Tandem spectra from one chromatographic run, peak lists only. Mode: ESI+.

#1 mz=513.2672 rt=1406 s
msms = [(57.029,3),(74.097,8),(80.948,3),(218.996,3),(218.997,7),(218.999,8),(295.152,1),(303.331,3),(441.209,10),(513.267,100)]

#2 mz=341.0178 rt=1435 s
msms = [(73.047,22),(80.948,2),(91.058,100),(92.057,2),(114.074,4),(218.992,4),(218.993,11),(218.995,2),(303.329,3),(324.986,5)]

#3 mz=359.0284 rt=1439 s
msms = [(73.047,13),(91.058,100),(92.057,15),(93.055,21),(218.991,53),(286.009,11),(287.007,17),(288.006,17),(303.330,16),(359.028,25)]

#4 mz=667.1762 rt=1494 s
msms = [(73.047,10),(74.097,100),(91.058,47),(167.055,15),(218.989,62),(218.990,13),(285.010,11),(303.330,21),(359.028,40),(360.028,12)]

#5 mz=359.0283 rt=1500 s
msms = [(73.047,25),(91.058,100),(92.057,13),(93.055,29),(218.989,35),(218.990,20),(287.006,15),(288.006,16),(303.330,14),(359.028,21)]

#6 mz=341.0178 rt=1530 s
msms = [(73.047,21),(91.058,100),(92.057,2),(92.061,2),(93.037,3),(114.074,4),(218.988,12),(218.990,2),(303.330,4),(324.987,4)]

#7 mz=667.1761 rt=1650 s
msms = [(64.978,15),(74.097,100),(80.948,25),(91.058,51),(167.056,34),(218.989,89),(218.990,33),(225.043,19),(303.331,25),(359.028,58)]

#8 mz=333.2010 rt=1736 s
msms = [(62.982,13),(67.055,2),(165.055,29),(166.058,3),(218.996,10),(218.998,6),(287.200,3),(315.191,82),(316.194,14),(333.201,100)]

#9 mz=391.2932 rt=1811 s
msms = [(74.097,4),(80.948,1),(218.994,2),(218.996,8),(303.331,2),(323.159,2),(345.288,100),(346.291,17),(391.293,27)]

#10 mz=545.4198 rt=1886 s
msms = [(57.071,3),(64.978,3),(74.097,100),(80.948,4),(89.060,2),(90.977,2),(133.086,2),(216.923,2),(251.068,2),(303.330,5)]

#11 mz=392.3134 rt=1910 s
msms = [(74.097,1),(98.078,1),(250.178,25),(251.181,3),(264.193,24),(265.197,2),(303.331,1),(347.303,1),(392.313,100)]

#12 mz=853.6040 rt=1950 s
msms = [(74.097,100),(216.924,26),(216.926,8),(216.928,6),(216.929,6),(216.931,7),(216.932,13),(216.934,13),(216.935,7),(303.329,5)]

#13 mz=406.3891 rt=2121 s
msms = [(74.097,100),(218.875,7),(218.877,17),(218.906,5),(218.907,9),(218.908,9),(218.910,5),(303.331,6),(388.339,22),(389.343,5)]

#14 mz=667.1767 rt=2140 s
msms = [(74.097,67),(80.948,25),(91.058,50),(167.055,33),(219.023,24),(219.024,100),(219.026,28),(285.010,19),(303.330,37),(359.028,57)]

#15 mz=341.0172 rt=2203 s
msms = [(67.055,4),(73.047,21),(80.948,4),(91.058,100),(93.037,11),(114.074,7),(219.015,6),(219.017,14),(303.330,5),(324.987,4)]

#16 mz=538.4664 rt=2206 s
msms = [(57.071,5),(74.097,100),(80.948,4),(89.060,5),(219.018,5),(219.020,13),(219.021,9),(299.062,9),(300.061,14),(301.059,9)]

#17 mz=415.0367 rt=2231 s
msms = [(73.047,19),(91.058,100),(92.057,3),(303.331,4),(326.966,2),(344.977,72),(345.976,12),(345.980,2),(367.993,2),(415.037,10)]

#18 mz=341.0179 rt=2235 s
msms = [(73.047,22),(91.058,100),(92.057,3),(92.061,2),(93.037,2),(109.068,2),(114.074,2),(303.330,2),(324.987,5),(341.018,1)]

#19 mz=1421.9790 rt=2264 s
msms = [(157.996,4),(247.933,4),(303.330,18),(765.950,2),(977.956,5),(1077.951,3),(1089.971,4),(1189.964,4),(1289.959,4),(1421.978,100)]

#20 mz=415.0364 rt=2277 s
msms = [(73.047,21),(91.058,100),(92.057,3),(114.074,3),(219.010,3),(219.012,10),(219.014,5),(344.976,76),(345.976,13),(415.037,12)]

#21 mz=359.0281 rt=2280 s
msms = [(73.047,17),(91.058,100),(92.057,26),(92.061,15),(93.055,28),(219.010,17),(219.012,15),(287.006,15),(288.006,18),(288.010,10)]

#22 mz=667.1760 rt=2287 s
msms = [(73.047,29),(91.058,100),(167.056,25),(219.005,18),(219.007,54),(225.043,18),(303.330,19),(359.028,49),(360.028,27),(361.025,16)]

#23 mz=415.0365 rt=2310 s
msms = [(73.047,20),(91.058,100),(92.057,4),(93.037,3),(114.074,3),(326.966,4),(344.977,75),(345.976,15),(345.980,3),(415.037,9)]

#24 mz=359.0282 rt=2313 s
msms = [(73.047,19),(91.058,100),(92.057,23),(92.061,15),(93.055,29),(219.012,26),(287.007,22),(288.006,21),(288.010,11),(289.003,15)]

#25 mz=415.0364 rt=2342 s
msms = [(73.047,18),(91.058,100),(92.057,3),(93.037,2),(303.331,5),(326.966,3),(344.976,65),(345.976,11),(345.980,3),(415.037,10)]

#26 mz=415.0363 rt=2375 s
msms = [(73.047,19),(91.058,100),(217.892,4),(217.894,10),(217.899,5),(217.900,5),(303.331,4),(344.976,71),(345.976,13),(415.037,10)]

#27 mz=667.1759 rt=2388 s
msms = [(73.047,19),(91.058,100),(167.055,34),(219.008,41),(219.009,58),(239.095,16),(285.010,16),(303.331,25),(359.028,68),(360.028,34)]

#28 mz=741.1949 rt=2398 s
msms = [(73.047,19),(91.058,100),(167.055,61),(219.011,37),(239.095,19),(299.062,75),(300.061,29),(301.058,31),(359.028,26),(361.025,21)]

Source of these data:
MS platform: Q Exactive HF
Run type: blank
Data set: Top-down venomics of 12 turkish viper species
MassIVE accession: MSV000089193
